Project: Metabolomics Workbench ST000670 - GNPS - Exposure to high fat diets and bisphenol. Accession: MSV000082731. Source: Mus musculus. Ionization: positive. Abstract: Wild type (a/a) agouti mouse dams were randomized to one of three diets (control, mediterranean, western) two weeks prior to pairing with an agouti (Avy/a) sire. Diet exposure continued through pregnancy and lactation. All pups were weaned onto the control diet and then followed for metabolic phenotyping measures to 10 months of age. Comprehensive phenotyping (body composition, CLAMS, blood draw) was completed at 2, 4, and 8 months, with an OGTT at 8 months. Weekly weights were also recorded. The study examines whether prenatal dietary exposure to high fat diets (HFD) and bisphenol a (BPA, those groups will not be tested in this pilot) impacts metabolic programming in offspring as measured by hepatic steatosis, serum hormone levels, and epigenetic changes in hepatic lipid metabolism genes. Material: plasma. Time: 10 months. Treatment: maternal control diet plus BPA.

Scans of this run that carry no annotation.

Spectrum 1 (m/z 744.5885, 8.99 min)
{"peaks": [[632.6329, 100], [264.2687, 56], [650.6447, 17], [744.5923, 14], [614.6229, 13], [282.2779, 9], [369.3506, 5], [252.2679, 5], [602.6226, 3], [727.5660, 3]]}

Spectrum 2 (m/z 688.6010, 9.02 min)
{"peaks": [[632.6331, 100], [688.5960, 68], [632.5677, 59], [264.2681, 28], [614.6231, 9], [369.3516, 9], [282.2757, 5], [671.5400, 4], [503.3080, 4], [671.5781, 3]]}

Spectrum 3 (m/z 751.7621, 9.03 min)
{"peaks": [[710.3851, 100], [711.3802, 52], [688.6015, 26], [751.7639, 15], [688.5198, 13], [632.6364, 8], [709.3796, 6], [88.1116, 5], [369.3517, 4], [632.5618, 4]]}

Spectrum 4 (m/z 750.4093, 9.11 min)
{"peaks": [[709.3800, 100], [706.6005, 31], [750.4073, 18], [397.3833, 15], [369.3488, 9], [643.6068, 9], [652.6666, 7], [661.6038, 6], [706.7028, 5], [678.4647, 5]]}

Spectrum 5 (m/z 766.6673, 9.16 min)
{"peaks": [[666.6039, 100], [766.6671, 78], [648.6524, 17], [184.0735, 8], [88.1122, 6], [581.5428, 5], [264.2674, 4], [265.2703, 4], [619.1839, 3], [707.5164, 3]]}

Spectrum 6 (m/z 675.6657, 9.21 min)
{"peaks": [[640.6289, 100], [360.3525, 85], [675.6654, 28], [658.6389, 4], [616.1758, 3]]}

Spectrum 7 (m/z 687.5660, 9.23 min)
{"peaks": [[687.5662, 100], [684.6208, 88], [383.3275, 38], [640.6279, 38], [467.4093, 21], [369.3522, 15], [319.2227, 11], [411.3445, 10], [439.3785, 9], [523.4677, 8]]}

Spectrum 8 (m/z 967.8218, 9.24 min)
{"peaks": [[967.8194, 100], [184.0727, 22], [735.5670, 18], [735.6459, 13], [685.5643, 3], [370.3550, 2], [369.3525, 2], [949.8217, 2], [367.2267, 1], [683.5475, 1]]}

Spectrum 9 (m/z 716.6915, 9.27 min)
{"peaks": [[711.5679, 100], [716.6929, 16], [703.6927, 13], [59.0623, 12], [680.6223, 10], [343.2240, 8]]}

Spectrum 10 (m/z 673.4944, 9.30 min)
{"peaks": [[369.3519, 100], [671.5765, 67], [638.6165, 32], [370.3542, 10], [367.3361, 9], [303.2327, 7], [358.3371, 6], [371.3607, 5], [147.1166, 5], [161.1336, 4]]}

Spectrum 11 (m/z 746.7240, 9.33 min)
{"peaks": [[369.3511, 100], [720.5898, 60], [746.7257, 32], [88.1127, 15], [680.6156, 10], [685.5608, 9], [184.0712, 7], [579.5345, 6], [335.2177, 5], [686.6242, 5]]}

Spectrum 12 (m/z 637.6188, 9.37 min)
{"peaks": [[619.6011, 100], [339.2888, 55], [637.6119, 38], [619.6531, 18], [367.3201, 11], [268.2996, 10], [581.2435, 9], [269.3027, 7], [313.2731, 7], [621.3078, 6]]}

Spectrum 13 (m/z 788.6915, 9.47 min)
{"peaks": [[788.6818, 100], [184.0727, 82], [491.4093, 10], [102.1279, 10], [484.6611, 6], [599.5021, 6], [185.0759, 5], [573.4877, 4], [612.8849, 4], [485.6645, 4]]}

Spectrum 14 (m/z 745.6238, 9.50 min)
{"peaks": [[745.6227, 100], [709.5525, 37], [732.6265, 32], [369.3512, 27], [59.0628, 15], [732.5501, 13], [732.7100, 6], [319.2293, 6], [687.5767, 4], [708.6273, 3]]}

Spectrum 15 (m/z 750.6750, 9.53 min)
{"peaks": [[750.6739, 100], [721.6208, 53], [88.1123, 19], [721.4720, 14], [369.3502, 5], [663.5665, 2], [580.5408, 2], [451.2184, 2], [721.5486, 2], [295.2227, 1]]}

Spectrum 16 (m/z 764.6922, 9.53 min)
{"peaks": [[750.6740, 100], [750.5593, 31], [764.6902, 27], [721.6220, 21], [102.1279, 8], [579.5295, 6], [184.0726, 4], [617.1785, 4], [751.4798, 3], [580.5314, 2]]}

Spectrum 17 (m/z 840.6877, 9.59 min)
{"peaks": [[810.5997, 100], [840.6934, 56], [184.0724, 12], [599.5056, 3], [782.5651, 2]]}

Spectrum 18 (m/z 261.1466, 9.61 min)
{"peaks": [[98.9742, 100], [158.0102, 96], [196.0353, 82], [178.0517, 82], [201.0732, 73], [116.9855, 53], [244.1472, 46], [210.0700, 43], [116.9948, 34], [117.9842, 32]]}

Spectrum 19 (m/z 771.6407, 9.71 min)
{"peaks": [[735.5682, 100], [771.6429, 24], [369.3517, 15], [687.6207, 11], [367.2284, 7], [730.6131, 6], [687.5631, 5], [59.0620, 5], [687.6428, 4], [184.0720, 3]]}

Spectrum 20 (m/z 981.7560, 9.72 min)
{"peaks": [[963.7261, 100], [964.7287, 57], [981.7639, 25], [806.5649, 21], [291.2308, 12], [655.4858, 10], [790.6871, 7], [790.6317, 4], [656.4913, 4], [292.2339, 4]]}

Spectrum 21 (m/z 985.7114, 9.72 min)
{"peaks": [[964.7255, 100], [985.7076, 61], [963.7291, 39], [981.7640, 17], [655.4899, 9], [806.5686, 9], [291.2307, 8], [656.4918, 8], [980.7466, 7], [982.2618, 5]]}

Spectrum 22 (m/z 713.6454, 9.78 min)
{"peaks": [[713.6448, 100], [579.5344, 95], [429.3732, 28], [383.3283, 14], [694.5402, 13], [694.5913, 10], [177.0903, 6], [694.6218, 4], [165.0894, 4], [373.3036, 3]]}

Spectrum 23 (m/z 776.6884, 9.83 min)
{"peaks": [[776.6882, 100], [429.3714, 32], [88.1128, 22], [445.3666, 19], [616.1743, 6], [713.6526, 6], [184.0706, 5], [403.3654, 4], [428.3823, 3], [289.2936, 3]]}

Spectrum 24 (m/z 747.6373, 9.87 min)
{"peaks": [[711.5652, 100], [747.6361, 31], [369.3494, 28], [708.6246, 19], [706.6193, 12], [343.2238, 11], [59.0636, 6], [711.6907, 6], [370.3549, 6], [673.5894, 5]]}

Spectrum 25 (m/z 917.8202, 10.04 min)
{"peaks": [[914.7925, 100], [603.5316, 79], [911.7825, 60], [601.5171, 17], [885.6743, 10], [897.7475, 5], [885.7564, 5], [911.7070, 5], [915.6812, 4], [615.5022, 4]]}

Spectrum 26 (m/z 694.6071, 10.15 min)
{"peaks": [[579.5336, 100], [694.6133, 91], [677.5890, 35], [417.3368, 16], [457.3704, 15], [485.3987, 10], [265.2569, 8], [471.3893, 8], [205.1234, 8], [219.1381, 7]]}

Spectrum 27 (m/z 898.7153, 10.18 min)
{"peaks": [[576.5064, 100], [577.5096, 94], [881.7497, 56], [575.5021, 35], [601.5106, 26], [625.5093, 24], [599.4983, 19], [600.5062, 19], [624.5055, 17], [870.7533, 12]]}

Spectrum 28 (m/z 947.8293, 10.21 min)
{"peaks": [[626.5231, 100], [625.5196, 55], [930.7628, 32], [601.5188, 21], [602.5220, 17], [648.5065, 15], [339.2894, 13], [624.5063, 8], [623.5020, 8], [647.5022, 7]]}

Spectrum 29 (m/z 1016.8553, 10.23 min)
{"peaks": [[966.8458, 100], [1016.8640, 91], [987.8140, 71], [88.1124, 15], [963.8087, 7], [987.6965, 6], [927.6860, 6], [902.7246, 4], [927.7209, 4], [988.3273, 3]]}

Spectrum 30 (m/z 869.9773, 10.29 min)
{"peaks": [[782.5675, 100], [573.4843, 24], [603.5350, 21], [184.0728, 21], [811.6028, 20], [599.5067, 18], [523.4722, 18], [783.5687, 16], [597.4912, 14], [577.5173, 14]]}

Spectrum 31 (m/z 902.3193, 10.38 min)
{"peaks": [[902.3226, 100], [597.8626, 54], [860.7665, 44], [613.8912, 26], [579.5241, 23], [580.5273, 22], [601.5134, 15], [578.5196, 14], [563.5021, 13], [561.4875, 8]]}

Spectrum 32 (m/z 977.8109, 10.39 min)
{"peaks": [[902.8021, 100], [902.3226, 46], [597.8613, 33], [901.7924, 30], [613.8919, 17], [579.5221, 16], [960.7987, 16], [628.5334, 14], [580.5270, 12], [629.5375, 12]]}

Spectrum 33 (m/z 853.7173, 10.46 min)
{"peaks": [[853.7228, 100], [381.3524, 37], [369.3498, 23], [726.6166, 19], [688.6084, 7], [367.3382, 4], [297.2563, 3], [257.2279, 2], [551.5067, 2], [285.2598, 1]]}

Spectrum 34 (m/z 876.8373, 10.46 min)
{"peaks": [[603.5234, 100], [577.5079, 99], [576.5040, 90], [602.5200, 89], [578.5188, 78], [579.5221, 73], [575.5016, 35], [859.7627, 31], [601.5176, 29], [605.5388, 16]]}

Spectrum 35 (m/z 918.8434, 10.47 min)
{"peaks": [[613.8906, 100], [614.8951, 71], [601.5149, 19], [603.5304, 12], [612.8851, 8], [615.8997, 5], [918.8482, 5]]}

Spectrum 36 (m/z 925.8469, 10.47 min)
{"peaks": [[604.5378, 100], [578.5220, 77], [603.5341, 56], [908.7773, 50], [626.5220, 49], [577.5188, 48], [614.8939, 25], [613.8903, 23], [625.5184, 23], [652.5381, 21]]}

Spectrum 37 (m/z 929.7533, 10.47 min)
{"peaks": [[929.7573, 100], [604.5359, 32], [578.5200, 23], [925.8001, 23], [626.5197, 17], [603.5330, 16], [577.5169, 15], [652.5365, 9], [625.5133, 9], [908.7775, 7]]}

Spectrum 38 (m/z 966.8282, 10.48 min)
{"peaks": [[950.8146, 100], [603.5319, 51], [651.5319, 34], [629.5478, 26], [933.7902, 20], [966.8331, 14], [653.5460, 12], [575.5005, 9], [601.5155, 8], [677.5413, 6]]}

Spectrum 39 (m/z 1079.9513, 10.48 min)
{"peaks": [[1079.9423, 100], [1000.8287, 36], [184.0728, 14], [950.8157, 7], [653.5466, 6], [1001.4374, 5], [651.5356, 3], [983.8004, 2], [966.8200, 2], [795.6707, 2]]}

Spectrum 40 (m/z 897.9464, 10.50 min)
{"peaks": [[369.3511, 100], [551.5023, 9], [577.5109, 7], [259.2417, 7], [872.7679, 5], [575.4928, 5], [625.5137, 4], [601.5266, 4], [714.6079, 4], [599.5045, 4]]}

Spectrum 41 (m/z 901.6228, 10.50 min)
{"peaks": [[602.5179, 100], [601.5146, 96], [604.5330, 69], [603.5308, 63], [884.7734, 54], [600.5050, 14], [628.5360, 9], [599.5009, 8], [866.7645, 8], [898.9122, 7]]}

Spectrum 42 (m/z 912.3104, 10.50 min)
{"peaks": [[602.5197, 100], [604.5350, 65], [601.5162, 56], [912.3129, 53], [603.5319, 38], [608.8573, 12], [609.8655, 9], [607.8520, 9], [884.7726, 8], [600.5051, 7]]}

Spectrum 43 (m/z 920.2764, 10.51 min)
{"peaks": [[615.8973, 100], [614.8940, 91], [613.8902, 33], [912.3103, 33], [912.7911, 20], [609.8646, 11], [608.8571, 10], [607.8539, 10], [610.8705, 8], [602.5179, 6]]}

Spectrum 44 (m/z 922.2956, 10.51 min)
{"peaks": [[920.3553, 100], [615.8965, 76], [614.8930, 64], [922.2988, 61], [613.8905, 24], [920.2828, 9], [616.8974, 5], [912.3168, 5], [612.8813, 3], [912.7851, 2]]}

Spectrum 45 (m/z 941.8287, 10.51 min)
{"peaks": [[941.8249, 100], [922.2983, 60], [920.3539, 21], [922.7342, 16], [615.8970, 16], [614.8959, 13], [59.0626, 10], [922.7784, 5], [613.8889, 4], [616.8970, 4]]}

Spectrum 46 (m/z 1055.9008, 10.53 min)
{"peaks": [[785.6041, 100], [1055.9124, 97], [972.8829, 67], [970.8760, 59], [986.4160, 57], [986.8971, 47], [757.6102, 25], [533.3182, 8], [477.2612, 8], [985.8965, 7]]}

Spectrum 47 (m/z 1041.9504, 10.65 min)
{"peaks": [[577.5152, 100], [603.5300, 71], [369.3500, 12], [265.2516, 4], [575.5009, 4], [579.5281, 3], [673.5871, 2]]}

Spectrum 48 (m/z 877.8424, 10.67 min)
{"peaks": [[578.5181, 100], [604.5342, 86], [577.5149, 77], [603.5311, 56], [860.7747, 9], [576.5049, 7], [580.5333, 5], [579.5300, 4], [874.9872, 4], [575.5012, 4]]}

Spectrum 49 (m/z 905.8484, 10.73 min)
{"peaks": [[603.5312, 100], [605.5417, 59], [606.5420, 30], [604.5332, 25], [601.5164, 22], [902.8122, 8], [607.5543, 6], [629.5468, 5], [608.5549, 5], [888.7947, 5]]}

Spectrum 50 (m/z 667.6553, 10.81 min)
{"peaks": [[370.3548, 100], [369.3512, 75], [161.1318, 3], [147.1161, 3]]}

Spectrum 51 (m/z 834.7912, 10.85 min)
{"peaks": [[537.5219, 100], [834.7892, 70], [807.5680, 56], [397.3821, 55], [561.5223, 54], [184.0727, 37], [747.5592, 17], [575.5020, 12], [369.3505, 10], [817.7616, 7]]}

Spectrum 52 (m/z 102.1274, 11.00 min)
{"peaks": [[102.1291, 100], [60.0471, 50], [60.0832, 27], [58.0684, 3], [57.0727, 1]]}

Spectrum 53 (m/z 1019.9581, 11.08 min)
{"peaks": [[1019.9468, 100], [369.3499, 49], [944.8487, 38], [647.5949, 6], [645.5792, 5], [601.5156, 5], [737.6932, 4], [731.6636, 2], [651.6024, 1], [857.7289, 1]]}

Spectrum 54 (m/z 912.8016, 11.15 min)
{"peaks": [[912.8081, 100], [906.8466, 61], [605.5497, 24], [607.5641, 21], [633.5814, 15], [577.5194, 11], [565.5540, 10], [906.7630, 7], [895.8082, 2], [579.5276, 2]]}

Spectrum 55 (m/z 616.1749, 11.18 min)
{"peaks": [[616.1733, 100], [557.1625, 16], [599.4330, 4], [102.1276, 4], [498.1406, 3], [614.4865, 1], [581.5332, 1], [349.2598, 1], [175.1312, 1], [59.0504, 1]]}

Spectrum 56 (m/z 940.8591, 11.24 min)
{"peaks": [[940.8668, 100], [619.6010, 81], [894.8467, 39], [923.8430, 22], [607.5635, 21], [641.5859, 14], [579.5340, 13], [895.8041, 12], [667.5988, 10], [782.5667, 8]]}

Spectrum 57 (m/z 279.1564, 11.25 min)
{"peaks": [[149.0226, 100], [195.0150, 69], [98.9755, 50], [177.0427, 45], [219.0561, 30], [177.0061, 28], [116.9858, 28], [134.9956, 28], [195.0533, 27], [121.0323, 25]]}

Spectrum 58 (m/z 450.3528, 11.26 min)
{"peaks": [[429.3726, 100], [397.3822, 50], [165.0909, 16], [401.3454, 6], [163.1119, 4], [191.1050, 4], [429.2340, 3], [201.1546, 3], [177.0890, 3], [397.3474, 2]]}

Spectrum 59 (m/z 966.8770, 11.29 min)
{"peaks": [[946.8286, 100], [645.6151, 15], [619.5989, 10], [649.6102, 8], [647.5930, 5], [673.6080, 5], [949.8474, 5], [603.5311, 4], [575.4984, 4], [593.5862, 4]]}

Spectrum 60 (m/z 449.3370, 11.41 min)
{"peaks": [[59.0626, 100], [449.3437, 91], [393.2907, 68], [149.0217, 49], [150.0262, 35], [393.2079, 20], [383.3332, 16], [151.0284, 15], [209.0827, 7], [366.1805, 7]]}

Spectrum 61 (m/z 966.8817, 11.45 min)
{"peaks": [[966.8696, 100], [909.8230, 88], [621.6151, 47], [665.5836, 6], [607.6037, 5], [904.8665, 5], [949.8669, 5], [619.6024, 4], [651.5363, 2], [311.2358, 2]]}

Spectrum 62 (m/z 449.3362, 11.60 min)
{"peaks": [[59.0625, 100], [149.0215, 95], [150.0261, 81], [151.0305, 73], [393.2997, 60], [449.3416, 38], [59.0734, 31], [209.0779, 26], [393.2169, 24], [280.1673, 20]]}

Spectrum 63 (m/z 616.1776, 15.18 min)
{"peaks": [[616.1757, 100], [557.1602, 15], [599.4360, 5], [498.1447, 3], [102.1269, 2], [441.3116, 1], [614.2038, 1], [175.1320, 1]]}

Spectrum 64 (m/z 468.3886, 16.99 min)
{"peaks": [[468.3877, 100], [283.1740, 44], [451.3575, 26], [177.1097, 8], [133.0853, 8], [451.4550, 6], [451.2856, 4], [88.1132, 4], [296.0326, 4], [262.9770, 3]]}

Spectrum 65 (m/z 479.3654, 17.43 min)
{"peaks": [[88.1126, 100], [89.1157, 22], [413.2657, 2]]}

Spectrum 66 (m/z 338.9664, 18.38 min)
{"peaks": [[292.9846, 100], [195.0169, 53], [338.9668, 43], [237.0266, 41], [274.9733, 25], [177.0059, 17], [208.9647, 12], [279.0755, 11], [237.0649, 11], [335.0318, 10]]}
